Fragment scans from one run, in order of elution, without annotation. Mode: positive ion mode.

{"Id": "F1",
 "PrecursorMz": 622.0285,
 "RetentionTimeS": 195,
 "MZ": [179.067, 187.139, 201.103, 262.043, 275.130, 286.989, 287.945, 292.084, 328.067, 341.197, 351.132, 351.176, 360.117, 367.286, 377.053, 381.193, 385.085, 394.918, 400.189, 414.959, 421.200, 425.176, 439.056, 445.184, 452.230, 475.991, 477.162, 477.984, 540.014, 559.014, 560.049, 564.247, 569.786, 604.310, 620.291, 622.027],
 "rel_int": [14, 16, 14, 12, 12, 11, 16, 12, 17, 10, 17, 12, 15, 12, 15, 17, 16, 11, 12, 9, 10, 17, 11, 10, 13, 12, 13, 12, 29, 9, 11, 9, 15, 12, 10, 100]}

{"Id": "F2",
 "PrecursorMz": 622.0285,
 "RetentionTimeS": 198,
 "MZ": [184.027, 228.088, 231.010, 242.099, 294.144, 295.184, 329.188, 355.055, 373.974, 375.137, 381.183, 397.490, 399.206, 407.045, 411.104, 419.069, 420.029, 423.188, 427.159, 428.115, 430.093, 442.938, 451.775, 452.122, 471.095, 477.982, 490.071, 497.086, 530.129, 540.010, 547.312, 557.230, 558.013, 569.264, 603.192, 622.024],
 "rel_int": [9, 7, 7, 8, 6, 6, 8, 7, 7, 7, 8, 10, 8, 8, 7, 8, 9, 13, 7, 10, 7, 8, 8, 7, 10, 7, 9, 7, 8, 14, 7, 8, 14, 10, 7, 100]}

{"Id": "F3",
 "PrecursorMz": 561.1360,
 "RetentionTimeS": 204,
 "MZ": [178.088, 211.074, 246.125, 249.064, 266.059, 271.060, 272.064, 275.097, 281.143, 290.096, 293.165, 295.139, 310.163, 313.168, 340.930, 351.655, 358.855, 364.078, 375.071, 379.178, 389.105, 400.140, 405.115, 409.097, 410.103, 415.132, 421.189, 430.217, 433.168, 437.294, 449.108, 489.014, 489.133, 500.262, 511.275, 545.303],
 "rel_int": [11, 11, 9, 9, 9, 100, 18, 11, 12, 11, 9, 9, 7, 11, 7, 10, 10, 7, 10, 7, 7, 7, 8, 7, 8, 8, 7, 6, 7, 7, 7, 6, 8, 10, 8, 7]}

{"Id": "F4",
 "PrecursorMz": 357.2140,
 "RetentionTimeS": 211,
 "MZ": [176.121, 179.043, 186.150, 202.105, 205.019, 215.141, 216.121, 217.019, 217.131, 218.133, 228.120, 233.079, 242.147, 243.014, 245.146, 250.154, 269.143, 275.200, 279.119, 284.181, 301.089, 301.142, 301.219, 305.148, 309.152, 311.183, 318.251, 321.156, 324.218, 326.164, 337.118, 340.130, 340.176, 341.240, 355.124, 355.170],
 "rel_int": [8, 6, 9, 38, 8, 8, 100, 10, 6, 7, 8, 7, 7, 6, 4, 14, 6, 5, 6, 5, 7, 8, 4, 4, 4, 7, 7, 6, 8, 13, 4, 5, 5, 14, 9, 9]}

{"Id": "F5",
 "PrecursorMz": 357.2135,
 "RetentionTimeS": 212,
 "MZ": [181.084, 184.129, 196.137, 202.106, 207.051, 213.125, 214.065, 216.122, 217.098, 217.126, 227.147, 228.121, 231.103, 242.133, 246.137, 248.181, 250.154, 252.131, 262.936, 264.165, 271.126, 273.149, 279.073, 285.155, 286.158, 287.060, 287.149, 291.120, 295.018, 311.063, 320.312, 324.221, 337.239, 338.160, 355.243, 357.209],
 "rel_int": [5, 7, 5, 33, 6, 10, 6, 100, 6, 10, 5, 6, 6, 6, 6, 6, 25, 6, 6, 9, 5, 8, 5, 6, 5, 5, 5, 6, 6, 7, 5, 9, 6, 5, 8, 6]}

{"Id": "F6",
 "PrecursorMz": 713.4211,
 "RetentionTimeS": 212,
 "MZ": [202.110, 216.122, 229.139, 267.087, 271.177, 283.101, 296.123, 298.207, 327.222, 368.168, 382.090, 383.177, 388.093, 395.180, 399.144, 406.141, 407.196, 409.047, 409.228, 427.183, 434.237, 435.173, 469.214, 487.101, 491.996, 499.152, 499.297, 500.296, 527.127, 547.667, 574.488, 607.639, 623.220, 681.392, 686.576, 713.419],
 "rel_int": [32, 100, 11, 17, 13, 10, 13, 25, 19, 16, 11, 10, 10, 16, 11, 11, 14, 15, 12, 13, 11, 11, 10, 13, 11, 12, 29, 22, 12, 10, 12, 17, 11, 10, 10, 74]}

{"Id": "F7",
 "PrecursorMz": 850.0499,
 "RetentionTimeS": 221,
 "MZ": [263.099, 319.091, 322.068, 333.161, 358.071, 360.188, 381.044, 397.084, 407.208, 412.077, 455.166, 457.193, 462.525, 463.115, 475.119, 477.059, 477.212, 500.148, 503.221, 504.262, 507.254, 527.081, 533.069, 563.964, 583.971, 601.145, 617.154, 656.512, 659.197, 663.046, 690.317, 737.284, 768.217, 808.001, 809.002, 812.215],
 "rel_int": [18, 11, 11, 12, 14, 12, 11, 14, 17, 11, 12, 11, 19, 13, 15, 20, 14, 16, 12, 16, 12, 12, 11, 12, 14, 13, 12, 12, 13, 14, 12, 14, 13, 100, 11, 15]}

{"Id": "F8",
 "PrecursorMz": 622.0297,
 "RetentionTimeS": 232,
 "MZ": [201.089, 209.128, 245.902, 263.148, 274.144, 293.121, 307.145, 309.100, 327.010, 339.223, 349.053, 367.136, 374.969, 393.198, 397.075, 399.184, 417.186, 443.143, 456.000, 475.249, 475.979, 478.228, 480.070, 488.219, 495.178, 508.845, 540.012, 557.272, 564.256, 569.153, 569.224, 587.171, 619.280, 619.353, 620.278, 622.032],
 "rel_int": [6, 7, 6, 6, 6, 10, 7, 10, 10, 8, 7, 7, 6, 8, 6, 7, 8, 7, 6, 7, 7, 9, 8, 9, 6, 6, 7, 7, 6, 8, 7, 7, 7, 7, 9, 100]}

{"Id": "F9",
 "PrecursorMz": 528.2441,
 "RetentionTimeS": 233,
 "MZ": [179.000, 187.114, 191.067, 200.180, 203.136, 206.100, 208.070, 213.121, 221.113, 225.161, 237.144, 238.174, 244.095, 250.076, 257.200, 273.196, 275.061, 285.104, 314.148, 317.148, 323.200, 327.072, 328.964, 345.117, 363.103, 368.929, 372.188, 390.275, 409.220, 422.246, 440.074, 453.187, 455.164, 491.245, 513.298, 528.245],
 "rel_int": [11, 12, 13, 8, 11, 8, 9, 8, 16, 9, 10, 10, 7, 9, 8, 12, 11, 8, 11, 8, 8, 10, 8, 11, 9, 11, 9, 8, 12, 9, 9, 8, 8, 10, 8, 100]}

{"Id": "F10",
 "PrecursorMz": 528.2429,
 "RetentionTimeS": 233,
 "MZ": [187.150, 195.115, 217.087, 227.139, 232.066, 234.120, 250.084, 264.163, 299.971, 301.105, 319.195, 321.149, 323.192, 349.158, 361.169, 371.253, 376.970, 385.263, 386.127, 393.155, 398.184, 410.943, 422.241, 433.103, 458.178, 462.216, 468.208, 471.261, 478.284, 487.262, 495.141, 525.261, 525.300, 526.286, 526.329, 528.244],
 "rel_int": [20, 12, 18, 13, 15, 12, 29, 12, 12, 12, 11, 13, 11, 12, 12, 18, 14, 12, 11, 12, 21, 12, 11, 12, 11, 13, 14, 12, 13, 13, 14, 18, 20, 12, 17, 100]}

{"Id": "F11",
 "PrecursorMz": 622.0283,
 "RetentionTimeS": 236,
 "MZ": [192.071, 211.061, 247.135, 267.132, 301.137, 306.074, 312.099, 322.120, 324.112, 335.021, 337.135, 347.122, 358.892, 397.205, 399.212, 413.975, 415.103, 415.969, 431.083, 440.151, 443.233, 449.244, 455.977, 469.656, 475.994, 495.999, 496.586, 535.232, 557.003, 559.024, 565.190, 572.225, 575.309, 583.092, 620.334, 622.025],
 "rel_int": [9, 7, 9, 8, 9, 8, 9, 11, 9, 8, 8, 8, 9, 10, 9, 8, 11, 9, 8, 11, 8, 9, 15, 11, 9, 8, 11, 8, 9, 11, 10, 11, 8, 8, 8, 100]}

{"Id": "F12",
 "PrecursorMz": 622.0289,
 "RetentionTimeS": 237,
 "MZ": [179.054, 181.048, 192.099, 219.214, 231.079, 233.074, 243.038, 243.086, 259.172, 275.173, 279.082, 313.105, 321.129, 364.158, 365.095, 372.984, 377.061, 399.005, 404.105, 405.175, 412.044, 413.226, 421.221, 449.395, 473.232, 480.277, 505.229, 524.688, 540.031, 545.121, 551.165, 575.205, 605.230, 619.219, 620.319, 622.025],
 "rel_int": [13, 10, 10, 9, 9, 8, 10, 10, 10, 8, 9, 8, 9, 9, 8, 14, 8, 11, 10, 10, 11, 9, 10, 11, 10, 13, 14, 9, 10, 11, 9, 10, 10, 10, 21, 100]}

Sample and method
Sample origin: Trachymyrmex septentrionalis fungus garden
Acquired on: maXis
Study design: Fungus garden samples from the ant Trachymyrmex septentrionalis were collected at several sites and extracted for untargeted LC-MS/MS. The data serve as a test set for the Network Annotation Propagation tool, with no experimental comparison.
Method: C18 reversed phase, ESI, maXis Q-TOF
Extract: dichloromethane/methanol
Material: fungus garden
Dataset: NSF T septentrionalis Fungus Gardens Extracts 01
